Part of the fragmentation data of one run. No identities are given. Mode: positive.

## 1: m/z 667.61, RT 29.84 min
INTENSE, above 20% of base peak: 345.3105, 403.3199, 411.2292, 552.5756, 619.3901, 621.1329, 623.1856, 625.1115, 631.1604, 639.3508, 649.2120, 650.4802
MODERATE, 5-20%: 346.1957, 373.2735, 521.3666, 530.4803, 532.2470, 548.5120, 598.1232, 622.2490, 623.7961, 625.7202

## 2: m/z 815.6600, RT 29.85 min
INTENSE, above 20% of base peak: 505.3318, 757.0612, 757.6135
MODERATE, 5-20%: 301.0343, 363.2938, 385.1524, 399.2545, 625.4097, 663.5720, 679.0428, 683.1789, 687.5355, 701.5739, 725.3994, 747.0327, 753.9884, 769.9272, 771.0950, 773.2758, 779.3080, 797.2798, 797.8577

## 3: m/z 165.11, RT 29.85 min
INTENSE, above 20% of base peak: 122.9603, 123.9179, 148.0175
MODERATE, 5-20%: 82.9376, 121.9648, 137.0354, 147.0193, 150.1582
FAINT, below 5%: 80.9315, 98.0819, 109.0022, 121.0334, 137.8807, 144.1619, 163.0180

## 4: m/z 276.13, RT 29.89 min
INTENSE, above 20% of base peak: 216.0677, 217.0227, 230.1179, 248.1938, 258.1381
MODERATE, 5-20%: 188.0644, 189.9865, 202.0762, 214.0928, 218.1486, 220.1312, 231.1081, 232.1625, 233.1023, 234.0243, 244.1918, 245.0623, 246.2121, 247.2795, 257.2185, 259.0077, 261.0829

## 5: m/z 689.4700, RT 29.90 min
INTENSE, above 20% of base peak: 393.3007, 454.1371, 539.2567, 621.0526, 642.7274, 643.4377, 646.2678, 653.0793, 670.9301, 671.4899, 672.3262, 689.4674
MODERATE, 5-20%: 436.2394, 438.2646, 441.3738, 513.4001, 527.0468, 601.2159, 603.2793, 616.9220, 645.0174, 647.9592

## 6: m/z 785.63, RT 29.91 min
INTENSE, above 20% of base peak: 334.0705, 379.1763, 424.0022, 447.1471, 489.4520, 503.4969, 557.8023, 627.8868, 655.6333, 662.4650, 669.8658, 682.1839, 683.2327, 700.4401, 701.2253, 727.9348, 738.9341, 743.4706, 749.2039, 766.2504, 767.2556, 767.8127

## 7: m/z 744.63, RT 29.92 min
INTENSE, above 20% of base peak: 302.9119, 349.1868, 375.3891, 492.5375, 610.8049, 618.4789, 698.4551, 700.1332, 701.2657, 726.4910, 727.5563, 728.4665
MODERATE, 5-20%: 228.9809, 341.2299, 344.1746, 378.4207, 395.3482, 396.0015, 429.4692, 508.2090, 586.8249, 687.8901

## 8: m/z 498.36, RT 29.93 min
INTENSE, above 20% of base peak: 438.3504, 480.2255, 481.1227
MODERATE, 5-20%: 370.2179, 372.3666, 430.1624, 439.2003, 452.1824, 452.9543, 454.3021, 455.3405, 462.0213
FAINT, below 5%: 228.0702, 340.3867, 353.3554, 394.1776, 402.3264, 410.2466, 413.2275, 430.8182, 440.0371, 440.5396

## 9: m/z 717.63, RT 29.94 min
INTENSE, above 20% of base peak: 280.2271, 347.3177, 353.9187, 362.9451, 411.1843, 412.9450, 419.0688, 502.9387, 558.3006, 571.6933, 576.9340, 580.9393, 616.3197, 629.0333, 646.1815, 648.9680, 661.5353, 672.2778, 674.4260, 680.4695, 699.1064, 700.3202

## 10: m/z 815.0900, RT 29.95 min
INTENSE, above 20% of base peak: 384.1525, 397.0706, 398.0278, 465.2987, 484.4420, 494.0217, 536.1375, 610.6323, 650.2347, 699.3370, 710.4998, 724.5403, 734.2206, 741.1772, 769.0635, 770.0587, 778.4436, 792.5430, 796.3017
MODERATE, 5-20%: 418.9119, 467.5340, 579.0461

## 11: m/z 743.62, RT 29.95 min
INTENSE, above 20% of base peak: 625.0139, 627.2545, 657.3153, 685.4057, 711.1504, 725.2043, 725.9188
MODERATE, 5-20%: 336.1645, 365.3051, 428.1609, 430.7978, 472.2264, 485.2516, 589.9491, 642.2238, 670.3499, 672.1468, 676.3491, 696.9691, 698.3745, 727.7004, 741.1390

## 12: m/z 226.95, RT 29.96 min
INTENSE, above 20% of base peak: 158.9320
MODERATE, 5-20%: 184.0175, 198.1642, 199.1418, 207.9919, 209.1487
FAINT, below 5%: 155.1231, 166.1466, 167.0337, 168.0322, 180.9416, 183.0307, 185.0298, 186.0457, 196.7992, 200.0027, 210.0857, 211.1224, 212.1532

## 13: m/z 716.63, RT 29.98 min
INTENSE, above 20% of base peak: 370.1904, 372.9298, 374.4561, 408.3050, 442.1371, 472.1232, 531.2272, 540.5314, 560.7444, 575.5056, 580.9418, 589.4810, 596.3224, 605.4942, 640.5776, 644.6117, 649.0155, 669.7861, 670.4968, 672.9414, 698.3631, 699.4452

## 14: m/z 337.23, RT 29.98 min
INTENSE, above 20% of base peak: 278.1429, 290.9733, 295.0594, 319.1574, 320.2093
MODERATE, 5-20%: 189.1892, 193.2044, 196.1329, 253.0983, 253.8735, 264.1429, 265.1966, 277.0910, 279.0566, 292.1092, 293.0360, 293.8020, 296.1799, 307.0382, 309.1713, 310.2193, 322.2561

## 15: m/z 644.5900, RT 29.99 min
INTENSE, above 20% of base peak: 233.1790, 343.1696, 355.1812, 359.0730, 397.4643, 430.8712, 438.3282, 444.4172, 485.2350, 508.7815, 549.3211, 556.0089, 576.0918, 576.9482, 585.1396, 598.1015, 601.1672, 608.2776, 626.2733, 627.3647, 644.5972
MODERATE, 5-20%: 519.4214

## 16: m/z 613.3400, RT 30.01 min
INTENSE, above 20% of base peak: 469.3124, 471.2208, 476.9086, 485.3493, 544.9380, 566.9502, 568.8605, 569.6034, 570.3102, 583.2850, 595.1569, 596.1381
MODERATE, 5-20%: 261.1920, 440.3571, 442.4898, 509.1555, 542.3830, 552.2808, 555.3152, 570.9447, 577.3497, 594.5126

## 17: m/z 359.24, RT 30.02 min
INTENSE, above 20% of base peak: 341.1285, 342.1154, 359.2397
MODERATE, 5-20%: 260.2004, 272.2213, 276.1336, 288.1793, 299.2966, 300.2387, 301.2687, 313.0985, 314.0745, 315.1975, 316.0764, 317.1341, 318.1832, 331.1370, 332.2599, 340.3121, 343.1168
FAINT, below 5%: 274.1544, 324.2537

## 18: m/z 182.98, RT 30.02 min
INTENSE, above 20% of base peak: 141.8669
MODERATE, 5-20%: 100.9723, 123.8793, 139.0480, 140.0547, 140.9662, 165.0210, 166.0018
FAINT, below 5%: 123.0896, 137.0465, 138.0998, 155.0800, 164.1761

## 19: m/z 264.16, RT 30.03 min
INTENSE, above 20% of base peak: 218.1293, 220.1431, 246.1370
MODERATE, 5-20%: 164.0748, 176.2273, 180.0596, 190.0732, 192.1594, 202.2282, 204.1887, 205.1613, 206.1136, 208.0451, 219.0627, 221.0447, 222.1317, 232.2172, 234.2095, 236.1060, 247.0980
FAINT, below 5%: 109.9695, 150.1692

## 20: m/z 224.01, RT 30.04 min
INTENSE, above 20% of base peak: 164.9555, 178.1982, 180.1848, 180.9905, 182.8716, 194.9752, 196.1193, 205.0896, 205.9959, 207.0124
MODERATE, 5-20%: 83.9930, 107.8694, 150.1304, 152.1087, 161.9475, 163.0242, 164.0405, 177.1786, 179.2262, 182.1575, 188.1254, 192.1420

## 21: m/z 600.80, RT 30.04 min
INTENSE, above 20% of base peak: 276.0506, 343.0477, 360.2660, 372.0948, 454.4614, 465.1003, 512.1613, 532.2033, 533.1456, 539.2795, 553.9652, 556.2582, 557.2144, 564.5631, 565.2761, 568.6089, 582.3007, 582.9675, 583.5249
MODERATE, 5-20%: 431.4679, 513.3585, 592.5708

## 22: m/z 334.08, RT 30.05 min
INTENSE, above 20% of base peak: 288.2003, 290.2474, 306.2418, 315.1805, 316.1001, 317.0739
MODERATE, 5-20%: 250.2397, 260.2245, 261.1810, 270.2220, 272.1345, 273.1941, 274.1304, 275.0580, 287.0488, 289.0694, 291.1500, 292.1872, 298.1991, 299.2878, 302.1163, 305.1092

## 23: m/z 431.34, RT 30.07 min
INTENSE, above 20% of base peak: 362.7827, 413.2379, 414.1156
MODERATE, 5-20%: 226.9623, 276.2239, 294.7888, 314.8168, 371.2654, 372.2415, 372.7992, 373.3380, 386.3357, 387.3262, 388.2824, 395.1093, 402.9102, 403.8813
FAINT, below 5%: 331.2522, 357.1279, 369.0757, 389.1066, 401.4477

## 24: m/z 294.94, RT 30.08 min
INTENSE, above 20% of base peak: 226.8910, 236.1081, 251.1340, 267.0664, 276.1299, 277.0706, 277.9795
MODERATE, 5-20%: 178.0944, 221.1185, 222.2127, 234.0737, 235.0601, 248.1154, 249.0761, 250.1475, 252.1268, 253.1358, 254.1819, 259.0981, 265.0186, 266.0838, 280.1933

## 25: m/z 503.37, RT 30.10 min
INTENSE, above 20% of base peak: 193.0768, 457.3301, 485.1483, 487.1112
MODERATE, 5-20%: 206.9041, 307.1231, 329.0290, 357.2600, 375.1415, 387.1613, 400.8931, 419.3312, 427.1839, 435.0390, 445.0546, 459.2381, 460.2448, 461.4761, 463.1125, 467.1242, 475.2931, 486.1645

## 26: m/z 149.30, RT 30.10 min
INTENSE, above 20% of base peak: 66.9015, 80.8975, 106.9885, 107.8990, 121.0028, 132.1106, 139.9527
MODERATE, 5-20%: 105.9247, 108.9881, 109.8635, 140.8506
FAINT, below 5%: 126.0927, 133.0059

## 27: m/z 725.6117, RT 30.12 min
INTENSE, above 20% of base peak: 431.0344
MODERATE, 5-20%: 344.2120, 346.1440, 378.1432, 444.2267, 445.4742, 449.1270, 472.2579, 473.3693, 483.4049, 569.2268, 600.3433, 651.3868, 653.4337, 678.6099, 679.5933, 681.0227, 681.8110, 682.3155, 687.1302, 707.4036, 708.2594

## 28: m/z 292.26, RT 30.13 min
INTENSE, above 20% of base peak: 219.0782, 274.0938
MODERATE, 5-20%: 248.1861, 264.1277, 275.0844
FAINT, below 5%: 164.0042, 206.2107, 207.1874, 220.1890, 232.1000, 233.0959, 236.0719, 246.1534, 247.1065, 250.2443, 251.1352, 256.1154, 260.0257, 262.2022, 265.1203

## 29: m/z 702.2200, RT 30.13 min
INTENSE, above 20% of base peak: 207.0533, 281.2311, 355.0406, 429.0360, 444.8619, 656.2277, 658.0374, 683.3979, 684.3621, 685.0903
MODERATE, 5-20%: 267.0841, 311.1976, 341.1292, 431.4080, 443.9579, 483.3165, 531.3062, 543.0941, 587.8044, 633.9589, 665.9562, 666.7262

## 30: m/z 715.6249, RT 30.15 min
INTENSE, above 20% of base peak: 301.0560, 305.1638, 373.0179, 397.9046, 415.3138, 427.1371, 462.7563, 473.5003, 496.7600, 511.5004, 557.4142, 585.1497, 587.2190, 631.0309, 641.4482, 643.3623, 646.8320, 655.1384, 657.4382, 669.1188, 672.3969, 698.1893

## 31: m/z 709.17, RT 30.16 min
INTENSE, above 20% of base peak: 282.1897, 375.2022, 405.0482, 407.1234, 444.0069, 455.9258, 588.5318, 589.4775, 663.2826, 664.4532, 665.3111, 665.9539, 676.8538, 691.1814
MODERATE, 5-20%: 383.2660, 391.1314, 412.3612, 413.1730, 572.9265, 640.9844, 646.7415, 647.5317

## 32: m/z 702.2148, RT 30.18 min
INTENSE, above 20% of base peak: 430.7553, 566.7094, 634.4995, 635.0948, 671.3377, 685.2170
MODERATE, 5-20%: 345.1750, 354.8474, 372.0801, 407.1221, 413.0109, 429.0495, 429.9267, 443.2985, 495.0851, 574.2592, 577.2620, 599.3881, 639.0924, 657.0085, 658.5332, 667.7589

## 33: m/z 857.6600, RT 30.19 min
INTENSE, above 20% of base peak: 295.1267, 543.3266, 593.1868, 614.2823, 655.5591, 692.7323, 697.2016, 720.4918, 725.3203, 788.8380, 815.3693, 839.0648
MODERATE, 5-20%: 385.2185, 460.2277, 468.9713, 509.3887, 532.3002, 757.5555, 796.5232, 810.7969, 813.6357, 841.0654

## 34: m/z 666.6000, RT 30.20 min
INTENSE, above 20% of base peak: 375.3344, 467.3775, 479.3926, 509.2227, 521.2487, 607.1871, 619.8110, 623.5504, 638.0540, 648.2977
MODERATE, 5-20%: 303.0997, 318.6735, 403.7330, 465.2747, 473.3734, 490.0514, 556.1113, 594.9753, 605.3922, 620.5782, 634.8625, 639.2081

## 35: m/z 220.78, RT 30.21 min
INTENSE, above 20% of base peak: 161.1229, 162.0773, 164.0902, 177.0495, 178.0230, 178.9784, 192.0601, 202.0685, 203.1338, 204.0866
MODERATE, 5-20%: 137.1433, 149.0756, 160.0114, 163.0777, 175.0901, 176.0930, 180.0282, 188.0928, 190.0357, 191.1585, 193.0381, 205.1041

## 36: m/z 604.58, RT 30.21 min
INTENSE, above 20% of base peak: 325.3490, 401.0041, 410.8432, 459.1825, 474.3048, 488.4264, 545.4348, 547.1820, 548.2665, 557.8447, 560.5334, 561.3793, 576.3587, 577.5787, 585.9429, 587.3474
MODERATE, 5-20%: 211.1008, 468.1065, 520.0195, 537.5125, 544.1901, 559.9182

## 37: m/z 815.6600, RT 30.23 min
INTENSE, above 20% of base peak: 757.3811, 773.4693
MODERATE, 5-20%: 423.4926, 466.0001, 479.3581, 517.2664, 525.3371, 531.3896, 549.4326, 610.4961, 621.5075, 655.4968, 678.8580, 683.4571, 699.0108, 711.5075, 725.0942, 768.9309, 775.5343, 779.5232, 797.1107, 799.3671

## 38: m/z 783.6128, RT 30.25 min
INTENSE, above 20% of base peak: 666.3782, 668.5127, 716.2809, 725.2948, 726.3019, 737.9093, 766.5913
MODERATE, 5-20%: 257.0647, 358.1278, 385.3043, 412.1800, 511.1442, 540.6804, 550.8828, 608.3709, 633.9681, 638.4257, 647.9249, 710.1434, 715.7581, 726.8924, 767.5919

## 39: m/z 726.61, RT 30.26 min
INTENSE, above 20% of base peak: 430.8801, 432.1078, 447.3392, 449.1591, 450.0815, 473.2790, 505.1923, 535.3406, 581.1904, 588.7236, 606.0583, 679.7138, 680.2341, 680.8960, 690.0474, 708.1295, 709.2942
MODERATE, 5-20%: 376.2553, 393.4476, 446.1939, 465.2294, 684.2861

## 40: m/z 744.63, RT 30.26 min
INTENSE, above 20% of base peak: 330.2772, 359.1017, 368.2444, 381.4105, 432.8607, 501.2177, 528.3405, 532.2407, 537.5002, 575.3397, 623.0692, 642.4023, 676.1228, 698.3411, 698.9867, 701.5159, 707.1241, 726.4824, 727.4691
MODERATE, 5-20%: 541.1483, 683.4040, 700.2893

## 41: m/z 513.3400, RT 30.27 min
INTENSE, above 20% of base peak: 384.9584, 445.0276, 451.2445, 455.2794, 467.1521, 468.3263, 469.0468, 470.3633, 471.9688, 495.0676
MODERATE, 5-20%: 240.2979, 322.3253, 329.0118, 370.4330, 384.1091, 390.9819, 403.2464, 439.4624, 453.1860, 482.1784, 483.0310, 496.1816

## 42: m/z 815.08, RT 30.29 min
INTENSE, above 20% of base peak: 302.0709, 463.3827, 499.2654, 567.6693, 573.2860, 579.2615, 581.3157, 613.2330, 638.3369, 678.7006, 683.1178, 699.4269, 712.3808, 755.3137, 759.3251, 760.6954, 772.7678, 776.3668, 779.2238, 796.4434, 797.1215, 806.1349

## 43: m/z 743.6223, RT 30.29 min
INTENSE, above 20% of base peak: 674.7428, 685.5162, 696.8019, 725.3479
MODERATE, 5-20%: 413.1419, 415.3167, 435.2078, 457.9257, 514.3067, 567.8159, 581.3220, 583.4570, 626.7130, 645.0236, 670.5286, 675.7188, 689.5519, 699.2106, 706.6020, 708.3829, 726.1237, 727.4536

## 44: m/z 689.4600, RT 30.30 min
INTENSE, above 20% of base peak: 297.9505, 346.0535, 445.3325, 587.1129, 619.1954, 646.1450, 670.5056, 671.4958, 672.2875
MODERATE, 5-20%: 368.4201, 451.2582, 460.3207, 511.2429, 553.0981, 561.6804, 563.4686, 575.5942, 604.8347, 643.6684, 648.4598, 657.2348, 659.1407

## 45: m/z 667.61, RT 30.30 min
INTENSE, above 20% of base peak: 289.1508, 366.3567, 491.3099, 513.4882, 521.4686, 524.4482, 530.9030, 531.4173, 547.4992, 550.7667, 567.1257, 583.2056, 600.0878, 606.1826, 609.1005, 621.7053, 623.4773, 624.3139, 630.5591, 631.1310, 649.4540, 667.6173

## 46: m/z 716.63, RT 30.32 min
INTENSE, above 20% of base peak: 309.1961, 351.1320, 355.0986, 368.0396, 391.0996, 393.2497, 399.1637, 406.1917, 419.2194, 431.4762, 499.4559, 527.3269, 575.3271, 578.4099, 581.2826, 630.4271, 639.4265, 675.0712, 676.2289, 698.0938, 698.8623, 699.7021

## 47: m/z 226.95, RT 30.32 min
INTENSE, above 20% of base peak: 158.8412, 208.0762
MODERATE, 5-20%: 197.9732, 199.0879, 209.0266, 210.0449
FAINT, below 5%: 112.8630, 166.1289, 167.0341, 168.0484, 180.2016, 181.1070, 182.1113, 183.1638, 184.0483, 185.0602, 186.0186, 211.1353

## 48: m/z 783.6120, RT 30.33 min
INTENSE, above 20% of base peak: 375.2304, 667.1276, 728.3819, 736.8600, 739.3040, 747.0774, 747.9903, 765.0162, 765.5709, 766.2928
MODERATE, 5-20%: 301.2579, 391.3898, 404.0048, 425.2296, 446.9919, 464.2852, 470.8285, 551.1812, 555.1234, 624.4109, 647.9116, 719.3205

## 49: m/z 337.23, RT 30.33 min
INTENSE, above 20% of base peak: 278.1354, 293.0216, 309.1890, 319.1169, 320.0854
MODERATE, 5-20%: 252.1315, 269.1365, 275.0846, 276.2525, 277.0631, 279.0764, 291.0360, 292.0902, 294.2567, 295.1340, 296.1363, 301.1601, 305.2921, 308.2103, 310.2253, 318.1335, 322.2610

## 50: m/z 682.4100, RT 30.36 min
INTENSE, above 20% of base peak: 242.1352, 302.2019, 387.3836, 419.6549, 441.9672, 476.3649, 536.1409, 566.1313, 577.7444, 591.4509, 596.8661, 602.2324, 622.0437, 623.4716, 635.9847, 638.3835, 646.4950, 654.8344, 663.4715, 664.2858, 664.8271, 665.3735

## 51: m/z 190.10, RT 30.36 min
INTENSE, above 20% of base peak: 119.9592, 147.0682, 148.0027, 148.9732, 162.0139, 172.0678, 172.9875, 175.0151
MODERATE, 5-20%: 107.0185, 107.9232, 121.0338, 130.9700, 132.1551, 134.0061, 135.9667, 140.1626, 149.9771, 160.1602, 161.0977, 163.0849, 174.0501, 181.0411

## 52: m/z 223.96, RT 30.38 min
INTENSE, above 20% of base peak: 164.0190, 164.9629, 180.9985, 182.0697, 182.8797, 196.0940, 205.0228, 205.9764
MODERATE, 5-20%: 107.8736, 109.8842, 124.0402, 136.0777, 138.1307, 151.0200, 166.0873, 177.0750, 177.9845, 179.0974, 180.1504, 193.0860, 195.1505, 207.1289

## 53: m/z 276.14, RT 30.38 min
INTENSE, above 20% of base peak: 217.1299, 230.1613, 234.0860, 258.1184, 259.0580
MODERATE, 5-20%: 174.1473, 176.0312, 190.1339, 191.1442, 202.0157, 204.0611, 205.1132, 206.0442, 213.1237, 216.1169, 218.1286, 220.0160, 231.1761, 232.0816, 233.0857, 246.0437, 248.0907

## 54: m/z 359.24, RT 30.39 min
INTENSE, above 20% of base peak: 313.1263, 315.2380, 331.1602, 341.1091, 342.0757
MODERATE, 5-20%: 169.0556, 228.1189, 233.0345, 271.3246, 278.2209, 296.8700, 299.1078, 301.0751, 302.0117, 314.2102, 316.1676, 317.3315, 323.1433, 327.2443, 330.2520, 332.1858, 340.3150

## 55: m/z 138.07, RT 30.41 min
INTENSE, above 20% of base peak: 94.9016, 96.0049, 109.9122, 111.0263, 120.9841
MODERATE, 5-20%: 55.9880, 69.0752, 93.9131, 108.9681, 123.0969
FAINT, below 5%: 57.9440, 106.1185

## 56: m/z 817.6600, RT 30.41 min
INTENSE, above 20% of base peak: 372.1420, 441.3718, 448.2490, 562.3728, 565.5923, 585.9052, 616.1277, 624.5195, 653.2525, 668.1287, 670.2970, 680.6536, 685.4715, 713.2308, 715.4688, 732.8020, 749.2794, 759.6526, 770.9752, 773.7023, 799.4908, 801.3937

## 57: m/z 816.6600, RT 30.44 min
INTENSE, above 20% of base peak: 417.3130, 419.3460, 429.3349, 440.2688, 449.3664, 486.9710, 517.4352, 523.8209, 553.4194, 585.7990, 602.3967, 676.9322, 680.8030, 705.8919, 724.8530, 726.8331, 758.1608, 758.7647, 775.0107, 775.6772, 798.5175, 799.3040

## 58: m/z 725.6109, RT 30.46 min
INTENSE, above 20% of base peak: 431.1527, 678.9543
MODERATE, 5-20%: 424.2157, 448.9992, 523.6136, 551.1031, 579.3055, 584.3643, 589.5776, 606.9869, 657.0655, 665.5539, 667.2686, 680.1487, 707.3844, 708.2884
FAINT, below 5%: 392.3423, 444.8670, 565.2322, 636.5017, 647.1719, 683.4057

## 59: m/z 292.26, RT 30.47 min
INTENSE, above 20% of base peak: 219.1562, 274.1400
MODERATE, 5-20%: 232.9851, 246.0359, 264.1560, 275.1715
FAINT, below 5%: 164.0438, 218.1837, 220.2512, 230.1987, 232.1120, 234.2507, 247.0375, 248.0423, 249.0393, 250.1301, 251.0689, 256.0674, 265.2556

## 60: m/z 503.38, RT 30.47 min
INTENSE, above 20% of base peak: 193.0090, 435.1804, 456.9554, 459.0651, 485.2039, 486.2907, 487.1771
MODERATE, 5-20%: 206.9724, 329.2176, 343.2538, 357.1068, 363.1076, 367.1194, 401.2110, 430.2811, 443.1625, 445.2630, 460.3163, 461.1822, 467.2560, 474.3043, 476.3148

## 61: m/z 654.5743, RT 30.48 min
INTENSE, above 20% of base peak: 281.0698, 372.2496, 383.3335, 389.3520, 411.9860, 422.2984, 432.9018, 468.0509, 499.3150, 508.7446, 517.2673, 554.1272, 567.0413, 570.2676, 573.5010, 576.0441, 610.1652, 618.1104, 624.1463, 631.9919, 636.4521, 637.2297

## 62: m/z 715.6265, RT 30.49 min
INTENSE, above 20% of base peak: 260.9988, 314.0254, 365.2211, 414.3599, 448.9208, 452.3167, 481.4578, 499.3269, 511.5562, 512.1157, 555.6430, 579.5837, 589.9205, 647.2122, 657.4316, 669.3098, 670.1056, 671.2846, 679.3098, 697.2768, 697.8338, 698.4646

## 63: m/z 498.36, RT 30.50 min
INTENSE, above 20% of base peak: 438.3446, 454.0907, 480.2986
MODERATE, 5-20%: 430.8630, 439.1324, 455.4783, 462.2355, 481.0269
FAINT, below 5%: 318.2622, 366.2815, 381.3348, 411.1680, 413.1606, 428.3620, 430.1918, 437.2586, 440.2864, 452.3749, 456.2708, 470.2671, 483.9346, 489.1333

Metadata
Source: Spheciospongia vesparium
Instrument: 7T LTQ FT Ultra, Thermo Fisher Scientific
Method: reverse phase LC, positive ESI, FT-ICR
Setting: near-shore hard bottom reef
Material: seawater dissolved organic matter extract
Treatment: inhalant reef water
Project: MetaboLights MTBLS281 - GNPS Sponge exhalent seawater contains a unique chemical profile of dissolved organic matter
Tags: Coral reef sea water
MassIVE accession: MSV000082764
